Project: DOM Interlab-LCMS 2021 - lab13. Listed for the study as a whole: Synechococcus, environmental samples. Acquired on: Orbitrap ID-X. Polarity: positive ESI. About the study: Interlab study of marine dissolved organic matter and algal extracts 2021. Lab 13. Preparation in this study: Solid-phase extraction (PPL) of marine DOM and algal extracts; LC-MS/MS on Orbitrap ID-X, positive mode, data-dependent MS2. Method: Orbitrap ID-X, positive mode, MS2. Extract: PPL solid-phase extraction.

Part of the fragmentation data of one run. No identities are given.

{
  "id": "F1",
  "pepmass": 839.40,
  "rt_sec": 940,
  "mz": [93.37,95.18,121.22,135.25,173.54,173.55,271.25,294.80,301.51,313.58,314.59,329.36,337.60,339.63,340.63,565.86,578.05,578.09,579.06,579.10,583.78,583.83],
  "intensity": [0.082,0.071,0.058,0.061,0.184,0.316,0.080,0.055,0.102,0.384,0.201,0.071,0.060,0.323,0.171,0.060,0.110,0.226,0.138,0.138,0.065,1.000]
}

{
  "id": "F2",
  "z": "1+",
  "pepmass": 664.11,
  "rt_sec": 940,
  "mz": [89.15,103.85,171.49,173.54,173.55,191.37,283.46,383.52,439.64,440.64,495.76,496.76,541.11,551.88,552.88,566.13,578.92,607.99,609.00,612.46,664.00,664.12],
  "intensity": [0.046,0.044,0.040,0.110,0.108,0.040,0.040,0.125,0.485,0.144,1.000,0.262,0.043,0.428,0.202,0.051,0.044,0.458,0.220,0.047,0.065,0.411]
}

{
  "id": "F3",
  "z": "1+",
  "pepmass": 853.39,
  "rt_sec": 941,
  "mz": [95.18,109.21,147.56,147.70,169.99,173.54,173.55,176.59,181.81,289.74,298.88,313.58,314.59,353.62,414.38,475.10,554.71,583.83,592.08,593.09,601.35,772.60],
  "intensity": [0.139,0.180,0.137,0.125,0.124,0.562,0.482,0.129,0.139,0.143,0.158,0.654,0.260,0.447,0.158,0.155,0.141,0.283,0.885,1.000,0.167,0.187]
}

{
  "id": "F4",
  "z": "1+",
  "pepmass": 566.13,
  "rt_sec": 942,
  "mz": [281.57,282.56,283.56,299.60,300.61,309.63,310.62,311.62,327.66,328.67,566.13],
  "intensity": [0.329,1.000,0.204,0.321,0.064,0.300,0.961,0.230,0.298,0.083,0.600]
}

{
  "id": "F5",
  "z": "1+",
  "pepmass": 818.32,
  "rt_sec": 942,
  "mz": [143.03,146.85,169.46,173.53,173.54,173.55,182.13,189.34,221.86,243.66,259.12,277.49,313.58,353.62,450.93,553.06,579.85,580.86,592.08,593.09,675.66,818.32],
  "intensity": [0.036,0.040,0.045,0.040,0.291,0.067,0.046,0.047,0.043,0.041,0.039,0.057,0.075,0.168,0.047,0.050,0.119,0.049,1.000,0.666,0.050,0.493]
}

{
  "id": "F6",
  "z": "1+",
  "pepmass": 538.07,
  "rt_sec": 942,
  "mz": [281.57,282.56,283.56,299.60,300.61,538.07],
  "intensity": [0.331,1.000,0.223,0.391,0.087,0.320]
}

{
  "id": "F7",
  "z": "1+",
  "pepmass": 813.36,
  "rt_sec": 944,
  "mz": [95.18,109.21,173.53,173.55,239.47,313.58,314.59,465.71,539.82,540.83,552.05,553.05,588.05],
  "intensity": [0.031,0.048,0.035,0.082,0.087,1.000,0.262,0.059,0.126,0.062,0.434,0.254,0.053]
}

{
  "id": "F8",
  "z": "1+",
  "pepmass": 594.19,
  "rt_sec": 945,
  "mz": [173.54,282.56,309.63,310.62,311.62,327.66,328.67,338.68,594.19],
  "intensity": [0.169,0.034,0.353,1.000,0.239,0.348,0.088,0.046,0.466]
}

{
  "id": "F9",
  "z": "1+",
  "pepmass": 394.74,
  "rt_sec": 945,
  "mz": [89.15,107.18,130.22,133.22,151.25,173.55,177.29,183.36,195.32,196.32,377.70],
  "intensity": [0.424,0.036,0.042,0.281,0.063,0.033,0.061,0.033,1.000,0.081,0.047]
}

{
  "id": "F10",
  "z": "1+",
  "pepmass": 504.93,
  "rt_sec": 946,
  "mz": [69.14,71.30,83.82,89.15,90.13,135.25,140.29,151.25,173.45,173.54,199.37,257.43,258.43,263.29,287.47,316.75,357.50,390.74,445.27],
  "intensity": [0.035,0.032,0.037,0.046,0.030,0.044,0.031,0.058,0.033,0.282,0.081,1.000,0.205,0.038,0.124,0.033,0.046,0.033,0.045]
}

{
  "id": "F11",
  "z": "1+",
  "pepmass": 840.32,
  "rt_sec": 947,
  "mz": [144.04,147.81,173.54,184.86,198.10,272.83,296.26,313.58,314.59,334.86,334.88,339.63,387.29,410.30,472.62,553.75,583.83,584.83,585.83,616.11,681.24,785.80],
  "intensity": [0.098,0.096,1.000,0.108,0.100,0.113,0.113,0.285,0.200,0.123,0.113,0.178,0.117,0.116,0.102,0.129,0.245,0.598,0.208,0.870,0.122,0.123]
}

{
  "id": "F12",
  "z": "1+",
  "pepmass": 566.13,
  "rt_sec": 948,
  "mz": [281.57,282.56,283.56,299.60,300.61,309.63,310.62,311.62,327.66,328.67,566.13],
  "intensity": [0.318,0.964,0.193,0.333,0.074,0.325,1.000,0.223,0.310,0.072,0.638]
}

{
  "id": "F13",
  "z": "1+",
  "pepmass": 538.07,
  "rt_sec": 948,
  "mz": [281.57,282.56,283.56,299.60,300.61,538.07],
  "intensity": [0.333,1.000,0.210,0.329,0.076,0.398]
}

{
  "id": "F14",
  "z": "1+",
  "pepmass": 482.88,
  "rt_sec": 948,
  "mz": [89.15,133.22,173.55,177.29,195.32,226.44,239.39,283.46,283.56,284.46,357.50,465.84,482.88,482.96],
  "intensity": [0.591,0.463,0.057,0.149,0.030,0.030,0.041,1.000,0.036,0.142,0.033,0.056,0.037,0.035]
}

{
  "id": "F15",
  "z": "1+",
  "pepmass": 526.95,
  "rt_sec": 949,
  "mz": [89.15,133.22,134.22,177.29,221.36,239.39,283.46,327.53,328.53,509.91,526.95],
  "intensity": [0.644,0.583,0.041,0.158,0.032,0.034,0.054,1.000,0.203,0.059,0.152]
}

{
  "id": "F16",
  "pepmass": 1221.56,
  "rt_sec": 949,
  "mz": [173.54,190.26,225.27,239.33,282.29,285.29,286.71,299.36,300.36,355.42,356.42,359.38,360.39,371.47,372.47,429.51,430.52,441.00,445.56,446.56,775.62,826.24],
  "intensity": [1.000,0.104,0.108,0.116,0.084,0.289,0.099,0.348,0.093,0.547,0.373,0.350,0.125,0.395,0.125,0.323,0.117,0.085,0.129,0.096,0.088,0.116]
}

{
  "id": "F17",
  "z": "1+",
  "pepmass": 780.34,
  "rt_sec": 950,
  "mz": [86.49,89.68,91.49,93.04,94.37,101.03,101.11,109.88,143.97,147.07,151.30,173.54,311.60,340.01,397.24,454.51,497.80,506.70,571.83,780.34],
  "intensity": [0.032,0.030,0.031,0.033,0.033,0.034,0.041,0.047,0.047,0.051,0.047,0.767,0.093,0.055,0.076,0.071,0.161,0.062,0.066,1.000]
}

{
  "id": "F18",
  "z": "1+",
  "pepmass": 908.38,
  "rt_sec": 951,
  "mz": [104.60,137.92,141.51,166.43,173.54,173.55,173.57,190.97,197.96,214.30,217.44,244.63,309.67,334.10,355.80,359.38,505.29,523.73,583.83,584.84,840.33,841.33],
  "intensity": [0.041,0.046,0.042,0.050,0.178,0.202,0.055,0.050,0.047,0.062,0.064,0.048,0.070,0.061,0.058,0.061,0.060,0.068,0.181,0.157,0.472,1.000]
}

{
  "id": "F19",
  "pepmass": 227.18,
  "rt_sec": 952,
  "mz": [60.69,69.56,91.07,95.52,100.21,117.09,118.10,119.10,131.52,141.14,145.11,146.85,146.86,146.86,147.76,159.12,162.13,173.54,173.55,186.41,227.37,227.40],
  "intensity": [0.034,0.040,1.000,0.037,0.041,0.076,0.178,0.067,0.038,0.106,0.035,0.065,0.040,0.034,0.034,0.046,0.081,0.065,0.038,0.062,0.045,0.068]
}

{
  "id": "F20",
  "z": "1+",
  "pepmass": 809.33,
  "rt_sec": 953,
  "mz": [95.18,109.21,118.91,127.81,131.31,143.16,160.12,173.54,176.44,214.59,217.41,235.44,309.55,310.55,313.58,314.59,533.75,535.79,539.82,548.02,549.02,698.56],
  "intensity": [0.066,0.045,0.038,0.035,0.034,0.039,0.043,0.539,0.037,0.042,0.096,0.144,0.323,0.097,1.000,0.231,0.055,0.084,0.164,0.262,0.136,0.047]
}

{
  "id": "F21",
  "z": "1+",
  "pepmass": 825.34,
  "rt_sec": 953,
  "mz": [109.21,141.27,155.26,173.54,173.55,223.43,251.45,273.94,307.57,309.59,313.58,314.59,325.56,377.30,540.83,562.09,564.03,565.03,726.78,757.31,803.84,825.33],
  "intensity": [0.079,0.083,0.221,0.730,0.185,0.188,0.096,0.084,0.188,0.103,0.565,0.119,0.372,0.073,0.084,0.073,1.000,0.849,0.075,0.078,0.073,0.228]
}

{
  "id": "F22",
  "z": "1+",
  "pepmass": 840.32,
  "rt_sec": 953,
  "mz": [93.37,93.48,173.54,271.25,313.58,314.59,323.77,329.35,339.63,340.63,540.83,578.05,578.09,579.06,579.10,580.10,583.83,584.84,681.44,840.33,840.42,840.52],
  "intensity": [0.022,0.024,0.150,0.046,0.167,0.106,0.022,0.050,0.058,0.078,0.023,0.026,0.030,0.067,0.062,0.035,0.443,0.168,0.022,1.000,0.036,0.026]
}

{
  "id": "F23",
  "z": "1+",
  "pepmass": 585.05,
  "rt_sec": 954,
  "mz": [85.88,89.15,95.18,102.63,127.24,133.22,134.13,173.54,177.29,221.36,279.51,283.46,283.56,284.57,311.57,327.52,371.60,372.60,488.93,540.08,585.05],
  "intensity": [0.044,1.000,0.053,0.071,0.074,0.814,0.041,0.159,0.246,0.063,0.133,0.070,0.090,0.087,0.171,0.068,0.870,0.192,0.044,0.077,0.296]
}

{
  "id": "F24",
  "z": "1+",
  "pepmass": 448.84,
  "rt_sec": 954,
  "mz": [66.91,83.17,85.19,106.80,138.35,152.63,157.28,159.29,170.70,173.54,182.48,297.57,298.58,431.80,443.35],
  "intensity": [0.040,0.040,0.040,0.030,0.035,0.038,0.232,0.032,0.034,0.550,0.042,1.000,0.135,0.038,0.035]
}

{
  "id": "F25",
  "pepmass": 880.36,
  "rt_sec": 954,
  "mz": [96.16,98.58,106.11,117.94,120.72,124.35,126.32,126.71,143.47,173.54,235.40,260.91,320.29,329.35,332.61,583.83,584.84,664.62,684.27,741.58,840.32,880.36],
  "intensity": [0.061,0.047,0.058,0.068,0.082,0.063,0.076,0.069,0.082,1.000,0.093,0.091,0.094,0.135,0.087,0.393,0.107,0.113,0.092,0.093,0.491,0.485]
}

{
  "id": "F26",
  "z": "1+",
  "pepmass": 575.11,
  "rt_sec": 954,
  "mz": [77.71,83.17,89.15,125.06,130.37,131.22,146.83,146.85,146.86,173.54,189.46,229.95,255.48,269.51,283.54,284.55,304.45,311.60,324.76,351.83,357.50,575.11],
  "intensity": [0.055,0.051,0.053,0.048,0.050,0.049,0.059,0.082,0.054,0.096,0.056,0.048,0.142,0.082,1.000,0.366,0.061,0.083,0.053,0.050,0.200,0.126]
}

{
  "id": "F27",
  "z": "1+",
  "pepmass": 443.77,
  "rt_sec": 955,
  "mz": [70.03,105.44,125.11,127.25,135.12,160.41,169.57,173.54,240.03,251.59,257.95,258.95,277.35,443.74,443.77],
  "intensity": [0.021,0.019,0.019,0.018,0.020,0.019,0.021,0.129,0.020,0.021,0.019,0.024,0.021,0.030,1.000]
}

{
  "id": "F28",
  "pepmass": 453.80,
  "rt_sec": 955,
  "mz": [87.55,89.15,90.15,92.30,101.16,115.00,130.22,133.22,134.22,151.25,173.54,177.29,239.39,240.39,283.45,291.80,322.11,348.90,371.53,436.81,446.90,453.80],
  "intensity": [0.034,0.410,0.030,0.028,0.045,0.028,0.046,0.255,0.053,0.027,0.295,0.053,0.501,0.231,0.049,0.028,0.031,0.034,0.076,0.049,0.028,1.000]
}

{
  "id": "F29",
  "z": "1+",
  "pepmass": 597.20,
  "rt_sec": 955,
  "mz": [91.88,112.10,112.59,173.54,173.55,221.80,259.33,262.00,281.57,282.56,283.56,299.60,300.61,309.63,310.62,310.64,311.62,327.66,398.76,553.10,566.13,567.13],
  "intensity": [0.059,0.064,0.077,0.641,0.139,0.064,0.064,0.061,0.345,0.892,0.087,0.250,0.086,0.224,0.737,0.104,0.170,0.270,0.065,0.065,1.000,0.460]
}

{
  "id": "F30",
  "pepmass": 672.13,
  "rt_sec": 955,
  "mz": [89.15,133.22,146.85,146.86,173.55,177.29,233.38,234.39,439.76,459.74],
  "intensity": [0.221,0.148,0.035,0.030,0.033,0.046,1.000,0.105,0.073,0.132]
}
